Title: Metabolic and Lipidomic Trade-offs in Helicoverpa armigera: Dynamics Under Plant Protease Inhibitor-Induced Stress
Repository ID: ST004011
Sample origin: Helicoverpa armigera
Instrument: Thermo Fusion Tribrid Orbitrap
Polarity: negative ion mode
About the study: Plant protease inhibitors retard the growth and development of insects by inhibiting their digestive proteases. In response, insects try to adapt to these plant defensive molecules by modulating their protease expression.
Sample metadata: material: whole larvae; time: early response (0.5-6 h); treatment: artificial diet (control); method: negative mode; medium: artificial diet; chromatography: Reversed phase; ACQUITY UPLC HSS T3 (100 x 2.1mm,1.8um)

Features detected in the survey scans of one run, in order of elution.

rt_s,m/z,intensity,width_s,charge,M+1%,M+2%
685,816.5231,1.1e4,9,-,-,-
685,1026.2575,9.4e3,7,-,-,-
687,852.5013,8.8e4,11,1,50,14
687,788.5474,6.4e4,29,1,45,-
687,705.5587,3.1e4,14,1,48,-
687,774.4838,1.8e4,13,-,-,-
687,844.5692,1.7e4,13,-,-,-
687,920.4916,1.4e4,9,-,-,-
687,929.5390,1.2e4,32,-,-,-
687,971.7235,1.2e4,25,1,53,-
689,783.5605,8.7e4,11,1,54,24
689,859.5820,8.4e4,13,1,47,-
689,794.6042,2.3e4,13,-,-,-
689,659.4389,1.7e4,9,1,48,-
689,764.5937,1.4e4,13,-,-,-
689,877.5874,1.2e4,11,-,-,-
689,590.4944,1.0e4,9,-,-,-
691,614.4944,8.4e4,18,1,42,24
691,599.5018,5.5e4,11,-,-,-
691,860.5056,3.5e4,11,1,52,-
691,818.5336,3.0e4,16,1,47,-
691,692.5105,2.7e4,16,1,41,-
691,696.4899,2.6e4,11,-,-,-
691,716.5571,2.5e4,14,-,-,-
691,536.5063,2.4e4,13,-,-,-
691,650.5012,1.7e4,14,-,-,-
691,602.4952,1.6e4,11,-,-,-
691,781.5662,1.2e4,30,-,-,-
691,762.5680,1.1e4,14,-,-,-
691,676.5241,1.1e4,13,-,-,-
691,664.4191,1.0e4,14,-,-,-
691,927.5685,1.0e4,20,-,-,-
692,578.5179,5.8e4,14,1,29,-
692,763.5538,5.0e4,18,1,35,-
692,411.3856,4.6e4,20,1,27,-
692,909.5580,4.3e4,20,-,-,-
692,699.5479,4.1e4,16,1,41,-
692,724.4931,2.2e4,13,-,-,-
692,687.5125,2.0e4,7,-,-,-
692,777.5936,1.6e4,16,-,-,-
